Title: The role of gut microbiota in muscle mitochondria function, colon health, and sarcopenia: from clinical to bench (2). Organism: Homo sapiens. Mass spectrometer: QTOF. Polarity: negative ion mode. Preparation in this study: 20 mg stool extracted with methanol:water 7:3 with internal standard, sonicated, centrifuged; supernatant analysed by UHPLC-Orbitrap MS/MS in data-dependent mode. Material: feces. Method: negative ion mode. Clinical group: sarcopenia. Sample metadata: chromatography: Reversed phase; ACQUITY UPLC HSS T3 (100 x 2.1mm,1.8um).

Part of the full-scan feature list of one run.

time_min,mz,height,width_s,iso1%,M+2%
5.87,377.197,4.0e2,11,-,-
5.87,201.025,4.3e2,29,-,-
5.87,113.989,3.7e2,22,-,-
5.88,583.292,3.6e2,4,-,-
5.90,527.267,6.5e2,15,-,-
5.90,401.087,4.3e2,2,-,-
5.90,520.907,2.6e2,2,-,-
5.91,117.020,4.7e2,46,-,-
5.91,198.907,4.1e2,33,-,-
5.91,571.326,3.5e2,3,-,-
5.91,179.841,3.0e2,7,-,-
5.92,567.297,1.1e3,11,40,-
5.92,413.216,4.7e2,6,-,-
5.92,227.129,3.3e2,6,-,-
5.93,414.230,5.6e2,3,-,-
5.93,359.206,4.1e2,6,-,-
5.93,216.881,2.8e2,4,-,-
5.94,589.302,3.6e2,2,-,-
5.94,224.061,3.3e2,4,-,-
5.94,211.947,3.3e2,2,-,-
5.94,383.203,2.5e2,5,-,-
5.95,201.834,5.9e2,16,-,-
5.95,223.840,5.5e2,66,-,-
5.95,158.847,4.0e2,5,-,-
5.95,245.895,3.2e2,11,-,-
5.95,363.941,3.1e2,21,-,-
5.96,265.108,1.1e3,3,-,-
5.96,607.310,4.4e2,6,-,-
5.97,397.168,4.4e2,6,-,-
5.97,407.207,2.7e2,5,-,-
5.97,163.076,4.4e2,2,-,-
5.97,587.202,4.1e2,5,-,-
5.97,401.217,3.9e2,2,-,-
5.98,193.816,4.1e2,12,-,-
5.98,170.886,3.3e2,13,-,-
5.99,426.066,6.2e2,3,-,-
5.99,428.063,5.7e2,2,-,-
5.99,581.277,4.5e2,5,-,-
5.99,323.184,4.1e2,2,-,-
5.99,241.144,3.9e2,7,-,-
